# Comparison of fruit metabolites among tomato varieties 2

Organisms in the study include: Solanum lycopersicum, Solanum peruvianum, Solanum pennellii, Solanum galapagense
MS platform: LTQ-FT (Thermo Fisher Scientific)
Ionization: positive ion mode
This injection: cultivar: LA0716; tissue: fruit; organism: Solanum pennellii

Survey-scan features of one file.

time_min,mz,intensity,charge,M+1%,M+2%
21.66,627.812,2.9e4,2,72,-
21.66,469.355,1.4e4,-,-,-
21.72,343.104,5.3e4,-,-,-
21.72,236.184,4.3e4,-,-,-
21.72,1090.472,4.1e4,-,-,-
21.75,554.292,1.8e5,2,41,-
21.75,472.346,1.3e5,-,-,-
21.75,464.752,9.8e4,-,-,-
21.75,796.461,9.8e4,-,-,-
21.78,565.197,2.9e4,-,-,-
21.81,598.814,1.7e5,2,38,-
21.84,525.288,1.5e5,2,82,-
21.84,142.098,1.2e5,-,-,-
21.86,458.160,1.4e5,-,-,-
21.89,414.336,1.6e5,-,-,-
21.92,1032.613,1.8e5,1,59,-
21.92,235.182,1.6e5,-,-,-
21.92,576.418,7.9e4,-,-,-
21.95,517.266,1.7e5,-,-,-
21.99,487.172,1.2e5,-,-,-
22.02,325.116,1.8e5,-,-,-
22.02,457.167,1.0e5,-,-,-
22.11,695.697,1.5e5,-,-,-
22.14,416.347,1.5e5,-,-,-
22.18,578.381,1.5e5,-,-,-
22.18,295.102,1.4e5,-,-,-
22.18,518.256,1.3e5,-,-,-
22.21,519.284,1.6e5,-,-,-
22.27,1094.560,1.0e5,-,-,-
22.27,1034.669,9.2e4,-,-,-
22.30,547.276,1.2e5,-,-,-
22.30,886.514,1.1e5,-,-,-
22.39,1065.563,1.5e5,1,58,-
22.39,960.524,1.3e5,-,-,-
22.39,142.098,7.6e4,-,-,-
22.42,789.436,1.3e5,1,34,-
22.45,1047.550,8.5e4,1,40,-
22.51,842.498,5.9e4,-,-,-
22.51,377.042,4.6e4,-,-,-
22.51,1062.560,2.8e4,-,-,-
22.51,1032.550,1.8e4,-,-,-
22.51,376.046,1.2e4,-,-,-
22.53,489.141,8.1e4,-,-,-
22.53,722.453,5.1e4,-,-,-
22.56,395.156,1.6e5,-,-,-
22.56,142.098,7.7e4,-,-,-
22.56,330.131,4.2e4,-,-,-
22.59,1049.560,1.3e5,1,52,-
22.59,266.233,2.8e4,-,-,-
22.59,412.183,2.0e4,-,-,-
22.62,1033.270,7.4e4,1,46,-
22.62,534.163,2.9e4,-,-,-
22.64,517.127,1.4e5,1,23,-
22.64,142.097,7.3e4,-,-,-
22.64,678.387,5.8e4,-,-,-
22.64,516.774,1.1e4,-,-,-
22.67,1134.540,8.8e4,1,57,-
22.67,142.098,8.4e4,-,-,-
22.70,740.461,1.0e5,1,36,-
22.70,1046.558,8.5e4,1,43,26
22.70,523.781,4.9e4,-,-,-
22.70,590.407,3.3e4,-,-,-
22.73,1069.543,8.1e4,2,108,-
22.76,548.396,1.1e5,1,33,-
22.76,548.386,2.1e4,-,-,-
22.76,541.283,2.1e4,-,-,-
22.76,501.198,1.7e4,-,-,-
22.76,382.030,1.2e4,-,-,-
22.76,239.212,1.1e4,-,-,-
22.78,377.042,5.5e4,-,-,-
22.78,249.206,3.0e4,-,-,-
22.78,381.036,2.0e4,-,-,-
22.78,1119.732,1.5e4,-,-,-
22.78,540.605,1.1e4,-,-,-
22.78,810.938,1.1e4,-,-,-
22.81,724.465,1.6e5,1,36,-
22.81,399.238,4.5e4,-,-,-
22.81,453.085,3.7e4,-,-,-
22.81,378.040,3.0e4,-,-,-
22.81,376.043,2.8e4,-,-,-
22.81,235.183,2.3e4,-,-,-
22.84,529.234,1.0e5,-,-,-
22.84,525.364,1.7e4,-,-,-
22.87,1199.613,1.6e5,1,49,-
22.87,1062.553,2.8e4,-,-,-
22.90,198.186,1.7e4,-,-,-
22.93,577.294,1.6e5,-,-,-
22.93,518.350,1.2e5,-,-,-
22.93,142.098,9.3e4,-,-,-
22.93,974.502,8.6e4,-,-,-
22.93,487.754,8.2e4,-,-,-
22.93,842.460,5.3e4,-,-,-
22.93,619.211,4.9e4,-,-,-
22.96,650.430,1.6e5,1,33,-
22.96,295.103,4.5e4,-,-,-
22.96,457.150,3.2e4,-,-,-
22.96,553.780,3.2e4,-,-,-
22.96,1106.538,2.5e4,1,55,-
22.99,1106.583,1.5e5,1,56,-
22.99,562.307,2.8e4,-,-,-
